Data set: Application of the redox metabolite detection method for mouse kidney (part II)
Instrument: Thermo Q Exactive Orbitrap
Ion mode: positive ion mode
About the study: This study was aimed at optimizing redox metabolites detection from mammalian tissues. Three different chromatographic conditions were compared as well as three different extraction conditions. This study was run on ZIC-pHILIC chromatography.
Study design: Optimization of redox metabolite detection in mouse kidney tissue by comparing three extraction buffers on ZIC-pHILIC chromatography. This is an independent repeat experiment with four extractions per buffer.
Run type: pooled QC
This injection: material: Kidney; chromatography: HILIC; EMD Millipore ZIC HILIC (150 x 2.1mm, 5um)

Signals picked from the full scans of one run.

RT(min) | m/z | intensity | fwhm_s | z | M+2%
10.39 | 324.192 | 1.5e5 | 13 | - | -
10.39 | 589.078 | 1.5e5 | 9 | - | -
10.39 | 234.077 | 1.2e5 | 22 | - | -
10.39 | 278.987 | 1.1e5 | 11 | - | -
10.39 | 274.103 | 9.9e4 | 15 | - | -
10.39 | 269.106 | 9.6e4 | 13 | - | -
10.39 | 388.124 | 9.5e4 | 11 | - | -
10.39 | 296.160 | 8.6e4 | 9 | - | -
10.39 | 232.043 | 8.5e4 | 20 | - | -
10.39 | 532.121 | 8.0e4 | 9 | - | -
10.39 | 239.149 | 7.8e4 | 11 | - | -
10.39 | 467.187 | 7.5e4 | 9 | - | -
10.39 | 120.056 | 6.3e4 | 13 | - | -
10.39 | 157.080 | 6.3e4 | 20 | - | -
10.43 | 238.099 | 5.3e5 | 9 | - | -
10.43 | 309.165 | 4.1e5 | 13 | - | -
10.43 | 512.056 | 4.0e5 | 11 | 1 | -
10.43 | 394.112 | 3.4e5 | 13 | - | -
10.43 | 248.087 | 2.4e5 | 26 | - | -
10.43 | 233.042 | 2.2e5 | 13 | - | -
10.43 | 352.114 | 1.9e5 | 15 | - | -
10.43 | 97.028 | 1.8e5 | 17 | - | -
10.43 | 292.114 | 1.8e5 | 15 | - | -
10.43 | 437.203 | 1.5e5 | 9 | - | -
10.43 | 257.124 | 1.5e5 | 13 | - | -
10.43 | 298.176 | 1.4e5 | 11 | - | -
10.43 | 253.008 | 1.2e5 | 20 | - | -
10.43 | 139.018 | 1.0e5 | 26 | - | -
10.43 | 284.160 | 9.7e4 | 9 | - | -
10.43 | 372.213 | 8.4e4 | 11 | - | -
10.43 | 248.053 | 7.4e4 | 20 | - | -
10.43 | 236.124 | 6.4e4 | 15 | - | -
10.43 | 147.113 | 6.2e4 | 9 | - | -
10.47 | 349.135 | 4.7e5 | 26 | 1 | -
10.47 | 362.156 | 1.9e5 | 15 | - | -
10.47 | 383.105 | 1.8e5 | 13 | - | -
10.47 | 185.990 | 1.6e5 | 22 | - | -
10.47 | 427.219 | 1.2e5 | 13 | - | -
10.47 | 414.161 | 1.0e5 | 13 | - | -
10.47 | 319.186 | 9.8e4 | 15 | - | -
10.47 | 302.171 | 8.7e4 | 20 | - | -
10.47 | 398.156 | 8.5e4 | 9 | - | -
10.47 | 475.095 | 7.6e4 | 13 | - | -
10.47 | 204.134 | 7.5e4 | 11 | - | -
10.47 | 230.042 | 7.1e4 | 22 | - | -
10.47 | 374.062 | 6.2e4 | 9 | - | -
10.50 | 278.098 | 3.7e5 | 15 | - | -
10.50 | 232.140 | 3.6e5 | 20 | - | -
10.50 | 220.003 | 3.5e5 | 20 | - | -
10.50 | 221.077 | 3.3e5 | 13 | - | -
10.50 | 631.093 | 3.0e5 | 9 | - | -
10.50 | 272.089 | 2.7e5 | 15 | - | -
10.50 | 343.012 | 1.6e5 | 15 | - | -
10.50 | 238.038 | 1.6e5 | 22 | - | -
10.50 | 176.164 | 1.5e5 | 24 | - | -
10.50 | 353.207 | 1.3e5 | 13 | - | -
10.50 | 569.056 | 1.2e5 | 15 | - | -
10.50 | 748.298 | 1.0e5 | 17 | - | -
10.50 | 132.102 | 7.9e4 | 26 | - | -
10.50 | 394.027 | 7.3e4 | 11 | - | -
10.50 | 704.578 | 7.0e4 | 13 | - | -
10.50 | 177.148 | 6.9e4 | 52 | - | -
10.54 | 286.176 | 4.4e5 | 15 | 1 | -
10.54 | 446.047 | 4.1e5 | 15 | - | -
10.54 | 565.084 | 2.7e5 | 11 | - | -
10.54 | 372.046 | 1.9e5 | 11 | - | -
10.54 | 667.122 | 1.2e5 | 13 | - | -
10.54 | 311.164 | 1.1e5 | 61 | - | -
10.54 | 213.016 | 9.7e4 | 17 | - | -
10.54 | 504.172 | 9.4e4 | 13 | - | -
10.54 | 251.000 | 7.2e4 | 28 | - | -
10.54 | 500.969 | 6.6e4 | 13 | - | -
10.57 | 422.978 | 2.7e5 | 15 | - | -
10.57 | 545.987 | 2.0e5 | 13 | - | -
10.57 | 300.038 | 1.3e5 | 35 | - | -
10.57 | 253.103 | 1.3e5 | 17 | - | -
10.57 | 177.958 | 1.0e5 | 20 | - | -
10.57 | 687.007 | 8.9e4 | 9 | - | -
10.57 | 250.056 | 8.6e4 | 17 | - | -
10.57 | 567.969 | 8.2e4 | 11 | - | -
10.57 | 183.078 | 7.9e4 | 37 | - | -
10.57 | 468.029 | 7.9e4 | 9 | - | -
10.57 | 375.927 | 7.7e4 | 11 | - | -
10.57 | 643.964 | 7.4e4 | 11 | - | -
10.57 | 665.946 | 7.0e4 | 9 | - | -
10.57 | 179.991 | 6.4e4 | 11 | - | -
10.61 | 246.108 | 6.4e5 | 22 | 1 | -
10.61 | 261.155 | 4.7e5 | 20 | - | -
10.61 | 271.105 | 4.6e5 | 17 | - | -
10.61 | 284.121 | 2.1e5 | 20 | - | -
10.61 | 465.078 | 2.0e5 | 15 | - | -
10.61 | 120.966 | 1.8e5 | 20 | - | -
10.61 | 502.944 | 1.6e5 | 13 | - | -
10.61 | 203.007 | 1.3e5 | 15 | - | -
10.61 | 274.122 | 1.2e5 | 15 | - | -
10.61 | 347.229 | 1.1e5 | 15 | - | -
10.61 | 179.982 | 1.1e5 | 17 | - | -
10.61 | 457.927 | 1.0e5 | 15 | - | -
10.61 | 136.931 | 9.2e4 | 20 | - | -
10.61 | 200.032 | 8.8e4 | 13 | - | -
